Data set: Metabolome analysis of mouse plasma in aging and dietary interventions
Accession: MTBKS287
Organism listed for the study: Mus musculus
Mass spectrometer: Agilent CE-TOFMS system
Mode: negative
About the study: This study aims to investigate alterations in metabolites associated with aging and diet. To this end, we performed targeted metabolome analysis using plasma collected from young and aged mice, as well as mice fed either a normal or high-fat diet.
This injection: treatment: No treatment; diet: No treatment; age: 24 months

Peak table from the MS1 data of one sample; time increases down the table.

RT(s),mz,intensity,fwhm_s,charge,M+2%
1478,61.208,2.2e3,7,-,-
1478,121.406,1.8e3,5,-,-
1478,294.981,1.6e3,12,-,-
1479,61.413,1.9e3,5,-,-
1480,92.133,1.1e4,11,-,-
1480,94.016,4.8e3,21,-,-
1480,61.299,2.2e3,7,-,-
1480,118.927,1.7e3,5,-,-
1480,58.937,4.6e3,16,-,-
1480,58.874,4.3e3,7,-,-
1481,60.546,3.8e3,3,-,-
1481,61.481,1.8e3,5,-,-
1481,118.628,1.7e3,5,-,-
1482,59.980,1.7e4,9,-,-
1482,60.890,2.7e3,4,-,-
1482,60.627,3.6e3,6,-,-
1482,121.374,1.9e3,6,-,-
1483,122.042,2.5e3,5,-,-
1484,60.437,4.4e3,6,-,-
1484,61.090,3.1e3,7,-,-
1484,61.153,2.5e3,7,-,-
1485,60.718,3.2e3,4,-,-
1485,120.766,2.9e3,5,-,-
1485,120.933,2.5e3,9,-,-
1487,94.992,1.6e3,29,-,-
1488,144.991,2.0e3,6,-,-
1488,61.536,1.7e3,5,-,-
1488,65.999,1.6e3,31,-,-
1488,121.471,1.8e3,8,-,-
1489,60.600,3.6e3,6,-,-
1490,124.035,1.6e3,13,-,-
1490,144.995,2.0e3,7,-,-
1490,92.616,1.6e3,6,-,-
1491,92.191,4.9e3,5,-,-
1491,118.933,1.9e3,13,-,-
1492,119.860,7.9e3,6,-,-
1492,60.500,4.1e3,9,-,-
1492,122.042,2.5e3,4,-,-
1493,60.166,6.9e3,12,-,-
1494,60.288,5.4e3,5,-,-
